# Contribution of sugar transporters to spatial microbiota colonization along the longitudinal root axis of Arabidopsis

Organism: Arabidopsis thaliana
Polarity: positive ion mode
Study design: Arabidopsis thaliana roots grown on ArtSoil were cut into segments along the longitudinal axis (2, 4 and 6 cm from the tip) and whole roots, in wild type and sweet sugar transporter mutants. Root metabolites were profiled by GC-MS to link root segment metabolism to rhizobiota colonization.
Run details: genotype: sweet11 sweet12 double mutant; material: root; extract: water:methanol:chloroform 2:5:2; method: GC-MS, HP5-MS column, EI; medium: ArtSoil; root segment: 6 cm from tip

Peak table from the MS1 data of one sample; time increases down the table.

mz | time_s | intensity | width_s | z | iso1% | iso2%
143.1 | 605 | 4.3e3 | 2 | - | - | -
159.1 | 605 | 3.3e3 | 2 | - | - | -
83.0 | 605 | 1.6e3 | 2 | - | - | -
125.0 | 605 | 1.5e3 | 2 | - | - | -
141.0 | 605 | 3.7e3 | 2 | - | - | -
97.0 | 605 | 1.9e3 | 2 | - | - | -
160.0 | 605 | 1.3e3 | 2 | - | - | -
104.0 | 605 | 1.7e3 | 2 | - | - | -
217.0 | 606 | 1.4e3 | 3 | - | - | -
71.0 | 608 | 1.9e3 | 4 | - | - | -
87.9 | 608 | 1.3e3 | 2 | - | - | -
143.0 | 608 | 2.9e3 | 2 | - | - | -
97.0 | 608 | 2.2e3 | 2 | - | - | -
159.0 | 608 | 1.3e3 | 2 | - | - | -
141.0 | 609 | 1.7e3 | 2 | - | - | -
129.0 | 609 | 1.6e3 | 2 | - | - | -
219.0 | 609 | 1.2e3 | 2 | - | - | -
229.1 | 609 | 3.2e3 | 1 | - | - | -
86.0 | 609 | 1.3e3 | 2 | - | - | -
230.0 | 609 | 1.2e3 | 1 | - | - | -
85.1 | 609 | 1.7e3 | 3 | - | - | -
72.0 | 610 | 2.9e3 | 2 | - | - | -
114.1 | 610 | 4.9e3 | 2 | - | - | -
128.0 | 610 | 1.4e3 | 2 | - | - | -
140.0 | 612 | 1.6e3 | 1 | - | - | -
373.1 | 612 | 7.6e3 | 2 | 1 | 32 | 19
129.0 | 613 | 2.1e3 | 2 | - | - | -
185.1 | 613 | 1.2e3 | 2 | - | - | -
117.0 | 613 | 4.1e3 | 2 | - | - | -
160.0 | 613 | 9.3e3 | 2 | 1 | 17 | -
130.0 | 613 | 6.2e3 | 2 | - | - | -
116.0 | 613 | 3.3e3 | 2 | - | - | -
245.0 | 613 | 1.7e3 | 1 | - | - | -
102.0 | 614 | 3.2e3 | 1 | - | - | -
125.0 | 615 | 1.5e3 | 2 | - | - | -
218.0 | 615 | 1.3e3 | 2 | 1 | 26 | -
258.0 | 615 | 1.9e3 | 2 | - | - | -
109.9 | 616 | 1.4e3 | 3 | - | - | -
243.0 | 616 | 1.2e3 | 2 | - | - | -
228.0 | 616 | 2.7e3 | 2 | 1 | 17 | 9
